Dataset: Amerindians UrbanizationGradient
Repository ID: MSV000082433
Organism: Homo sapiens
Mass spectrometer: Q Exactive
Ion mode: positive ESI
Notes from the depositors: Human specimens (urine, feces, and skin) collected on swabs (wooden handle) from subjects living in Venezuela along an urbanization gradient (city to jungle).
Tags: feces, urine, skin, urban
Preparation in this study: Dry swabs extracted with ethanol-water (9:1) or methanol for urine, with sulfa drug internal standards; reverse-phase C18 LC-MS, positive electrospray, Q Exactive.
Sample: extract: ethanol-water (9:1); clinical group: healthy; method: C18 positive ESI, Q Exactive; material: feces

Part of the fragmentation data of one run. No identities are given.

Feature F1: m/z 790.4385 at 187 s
strong (>30%): 345.1813 470.2657
medium (5-30%): 126.0915 166.0864 180.1021 345.1441 471.2687
weak (<5%): 83.0857 303.1694 346.1842

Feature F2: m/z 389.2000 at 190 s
strong (>30%): 232.0946
medium (5-30%): 83.0857 126.0914 214.0841 233.0978
weak (<5%): 55.0548 70.0655 180.1019 246.1105 357.1793

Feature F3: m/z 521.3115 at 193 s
strong (>30%): 271.1438 272.1515 521.3120
medium (5-30%): 273.1551 396.2282 397.2348
weak (<5%): 126.0914 180.1018 213.1385 257.1284

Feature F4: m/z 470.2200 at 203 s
strong (>30%): 180.1019 345.1447
medium (5-30%): 141.0658 303.1699 345.1800 346.1479
weak (<5%): 83.0857 124.0757 126.0914 166.0864

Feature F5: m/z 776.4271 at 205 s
strong (>30%): 180.1019 343.1654 344.1731
medium (5-30%): 126.0914 303.1700 329.1492 345.1435 345.1780 469.2570
weak (<5%): 285.1592

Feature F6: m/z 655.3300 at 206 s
strong (>30%): 180.1021 347.1606
medium (5-30%): 166.0864 168.0657 303.1699
weak (<5%): 126.0914 181.1056 224.1281 289.1544 466.2339

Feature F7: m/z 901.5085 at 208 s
strong (>30%): 180.1020 301.1542 303.1699 343.1656 468.2495 591.3186
medium (5-30%): 344.1707 466.2345 593.3334 609.3287

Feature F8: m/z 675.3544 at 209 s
strong (>30%): 210.1126 335.1964
medium (5-30%): 83.0857 126.0914 166.0862 180.1021 182.1178 303.1697 307.2008 431.1816

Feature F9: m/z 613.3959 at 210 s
strong (>30%): 182.1176 307.2010
medium (5-30%): 122.0964 164.1071 180.1020 247.1804
weak (<5%): 126.0913 183.1209 289.1906 308.2042

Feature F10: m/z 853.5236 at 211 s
strong (>30%): 298.1670 422.2442 547.3278
medium (5-30%): 180.1020 182.1176 272.1517 297.1594 345.1818 548.3311 595.3493

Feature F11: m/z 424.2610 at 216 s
strong (>30%): 300.1826
medium (5-30%): 225.1388 255.1490 285.1592 299.1743 301.1859 424.2578
weak (<5%): 126.0930 180.1019 371.2588

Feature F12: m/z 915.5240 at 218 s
strong (>30%): 180.1019 301.1540 591.3180
medium (5-30%): 302.1571 303.1696 343.1654 466.2337 468.2492 593.3339 623.3444

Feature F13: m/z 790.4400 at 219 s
strong (>30%): 343.1654
medium (5-30%): 180.1019 344.1691 468.2495 508.2439 633.3287
weak (<5%): 83.0856 126.0915 303.1695 466.2341

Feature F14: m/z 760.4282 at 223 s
strong (>30%): 180.1020 343.1655
medium (5-30%): 83.0857 126.0914 197.1073 331.1650 344.1691 468.2503 635.3441 760.4288

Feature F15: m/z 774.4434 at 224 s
strong (>30%): 180.1019 357.1811
medium (5-30%): 83.0857 126.0914 197.1073 345.1811 358.1845 482.2661 649.3599 774.4442

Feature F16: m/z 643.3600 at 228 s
strong (>30%): 210.1125 335.1962
medium (5-30%): 83.0857 126.0913 150.0914 180.1019 181.1056 287.1384 303.1697 486.2597

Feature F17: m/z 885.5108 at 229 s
strong (>30%): 343.1654
medium (5-30%): 180.1019 344.1699 468.2488 593.3331
weak (<5%): 126.0914 331.1645 466.2336 467.2369 469.2522

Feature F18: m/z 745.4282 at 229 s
strong (>30%): 328.1654 453.2495
medium (5-30%): 163.0867 180.1019 286.1545 329.1700
weak (<5%): 134.0964 161.0711 268.1443 269.1278

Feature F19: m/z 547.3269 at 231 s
strong (>30%): 255.1492 255.1853 422.2440
medium (5-30%): 83.0857 126.0914 180.1018 256.1914 423.2484 547.3267
weak (<5%): 299.1739

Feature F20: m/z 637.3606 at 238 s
strong (>30%): 222.1126
medium (5-30%): 162.0913 180.1019 345.1810 373.1759
weak (<5%): 223.1163 303.1696 330.1570 344.1728 347.1600

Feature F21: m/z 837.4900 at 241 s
strong (>30%): 420.2282 545.3121
medium (5-30%): 180.1020 194.1176 241.1336 255.1492 297.1593 298.1666 421.2320 546.3157

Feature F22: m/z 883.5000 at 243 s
strong (>30%): 301.1541 593.3337
medium (5-30%): 180.1020 289.1542 302.1572 466.2340
weak (<5%): 255.1490 303.1700 343.1652 594.3367

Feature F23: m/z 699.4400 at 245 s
strong (>30%): 369.1951 387.2056
medium (5-30%): 180.1020 206.0813 229.0749 247.0851 281.1132 351.1840 370.1986 699.4358

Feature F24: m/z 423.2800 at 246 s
strong (>30%): 81.0701 85.0649 95.0856 97.1012 107.0855 109.1013 125.0961 189.1121 369.2437 387.2512

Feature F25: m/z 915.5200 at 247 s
strong (>30%): 180.1020 301.1541 591.3178
medium (5-30%): 210.1126 289.1549 302.1565 303.1695 592.3209 623.3450
weak (<5%): 255.1499

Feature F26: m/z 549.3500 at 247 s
strong (>30%): 299.1747 300.1826 549.3472
medium (5-30%): 126.0914 180.1020 257.1650 301.1882 423.2476 424.2581 425.2667

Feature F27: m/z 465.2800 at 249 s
strong (>30%): 81.0701 83.0857 85.0650 93.0700 95.0856 119.0855 126.0914 133.1012 145.1012 465.2796

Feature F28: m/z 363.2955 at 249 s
strong (>30%): 72.0811 81.0701 93.0699 95.0855 99.0441 107.0856 109.1012 121.1012 133.1011 291.1949

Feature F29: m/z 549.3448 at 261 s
strong (>30%): 180.1019 257.1647
medium (5-30%): 134.0964 300.1824
weak (<5%): 124.0757 126.0913 181.1053 299.1744 305.1852 549.3456

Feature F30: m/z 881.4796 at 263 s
strong (>30%): 180.1019 297.1228 464.2176
medium (5-30%): 194.1173 299.1385 301.1539 303.1697 465.2200 589.3012 591.3179

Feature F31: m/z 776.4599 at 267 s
strong (>30%): 180.1019
medium (5-30%): 359.1967 484.2807
weak (<5%): 126.0913 181.1054 299.1748 303.1698 305.1854 360.2001 485.2840

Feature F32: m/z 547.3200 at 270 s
strong (>30%): 180.1019 255.1490
medium (5-30%): 239.1180 240.1245 243.1491 531.2964
weak (<5%): 181.1053 254.1409 305.1850 532.2995

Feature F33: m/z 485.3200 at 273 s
strong (>30%): 81.0700 95.0856 107.0855 109.1012 133.1012 135.1168 180.1021 187.1484 205.1588 233.1536

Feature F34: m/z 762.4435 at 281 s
strong (>30%): 180.1019 345.1810 470.2649
medium (5-30%): 126.0913 166.0863 471.2682
weak (<5%): 83.0857 181.1054 305.1851 346.1844

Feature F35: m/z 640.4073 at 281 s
strong (>30%): 86.0965 254.1173 412.2231
medium (5-30%): 184.1696 271.1437 288.1702 316.1653 384.2281 401.2547 429.2495

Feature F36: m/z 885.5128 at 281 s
strong (>30%): 180.1019 303.1696
medium (5-30%): 166.0863 289.1541 301.1540 305.1851 343.1653 344.1731
weak (<5%): 468.2494 593.3336

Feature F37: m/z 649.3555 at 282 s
strong (>30%): 148.0733 202.0838 315.1672 617.3312
medium (5-30%): 190.0838 281.1621 313.1514 325.1519 327.1676 492.2467

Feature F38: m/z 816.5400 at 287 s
strong (>30%): 285.2420
medium (5-30%): 62.0605 180.1019 254.2476 286.2453 408.2513 426.2614 427.2194
weak (<5%): 81.0701 95.0856

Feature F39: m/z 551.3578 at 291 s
strong (>30%): 136.1121 180.1019
medium (5-30%): 259.1803
weak (<5%): 81.0700 95.0855 124.0757 126.0913 134.0965 181.1053 305.1853

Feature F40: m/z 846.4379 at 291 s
strong (>30%): 119.0856
medium (5-30%): 135.0805 415.2115
weak (<5%): 69.0339 107.0856 120.0889 129.0547 147.0654 180.1019 281.1381

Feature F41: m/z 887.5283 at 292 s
strong (>30%): 180.1018
medium (5-30%): 166.0862 273.1593 291.1696 303.1695 305.1851
weak (<5%): 178.0862 181.1052 231.1490 345.1807

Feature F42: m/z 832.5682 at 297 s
strong (>30%): 299.2575
medium (5-30%): 62.0605 155.0105 268.2631 300.2608 379.2245 422.2665 440.2771
weak (<5%): 57.0704 95.0856

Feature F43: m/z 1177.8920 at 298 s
strong (>30%): 357.2790
medium (5-30%): 215.1796 339.2682 358.2822 375.2890
weak (<5%): 135.1167 195.1379 221.1536 243.2106 321.2575

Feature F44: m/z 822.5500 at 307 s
strong (>30%): 313.2730
medium (5-30%): 62.0605 155.0104 282.2787 314.2762 393.2404 436.2822 454.2928
weak (<5%): 57.0704 95.0855

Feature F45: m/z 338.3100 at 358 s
strong (>30%): 268.2996 298.3097
weak (<5%): 57.0710 69.0702 81.0700 83.0857 95.0855 254.2841 269.3030 310.3206

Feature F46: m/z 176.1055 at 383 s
strong (>30%): 82.0527 134.0711 135.0791 176.1058
medium (5-30%): 93.0449 94.0526 95.0605 108.0682 120.0559 161.0823

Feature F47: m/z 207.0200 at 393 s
strong (>30%): 115.9641 133.9747
medium (5-30%): 95.0855 149.0960 156.9906 165.1139 165.9909 184.0016
weak (<5%): 73.0651 137.0822

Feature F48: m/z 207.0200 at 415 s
strong (>30%): 115.9641 133.9747
medium (5-30%): 116.9722 156.9906 165.9910 184.0016
weak (<5%): 73.0651 149.0961 165.1141 207.0174

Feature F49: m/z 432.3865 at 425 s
strong (>30%): 164.0833 165.0909 166.0946 432.3870
medium (5-30%): 167.0966 205.1225 206.1258
weak (<5%): 57.0704 71.0859 136.0884

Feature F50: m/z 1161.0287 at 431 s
strong (>30%): 605.5120
medium (5-30%): 323.2553 606.5145
weak (<5%): 324.2597 578.5118 607.5190

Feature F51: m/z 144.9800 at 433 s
strong (>30%): 121.9661
medium (5-30%): 62.9295 103.9555 144.9822

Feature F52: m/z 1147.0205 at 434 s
strong (>30%): 605.5119
medium (5-30%): 323.2555 606.5154
weak (<5%): 578.5107 590.5071

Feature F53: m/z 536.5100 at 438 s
strong (>30%): 264.2684
medium (5-30%): 95.0855 252.2684 262.2527 265.2722 282.2788 518.4938
weak (<5%): 81.0701 82.0652 121.1013

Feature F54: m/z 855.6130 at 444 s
strong (>30%): 515.3188 855.6156
medium (5-30%): 81.0700 184.0732 203.0524 259.0784 516.3215 541.3347
weak (<5%): 57.0704 243.0846

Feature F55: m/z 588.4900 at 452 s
strong (>30%): 528.4750 588.4940
medium (5-30%): 81.0700 233.1150 264.2684 529.4778 548.4997
weak (<5%): 95.0855 282.2801 498.4694

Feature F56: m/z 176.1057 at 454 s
strong (>30%): 82.0527 134.0712 135.0791 176.1057
medium (5-30%): 93.0448 94.0526 95.0604 108.0681 120.0559 161.0825

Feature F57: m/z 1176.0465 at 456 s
strong (>30%): 592.5277 606.5071
medium (5-30%): 546.4855 593.5296 607.5102
weak (<5%): 524.5065 548.5006

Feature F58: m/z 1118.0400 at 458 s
strong (>30%): 592.5280
medium (5-30%): 548.5013 593.5301
weak (<5%): 549.5063 606.5040

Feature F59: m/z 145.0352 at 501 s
strong (>30%): 84.9599 122.0193
medium (5-30%): 102.9703 120.9809 121.9663
weak (<5%): 56.9653 85.9633 97.0076 100.1122 138.9915
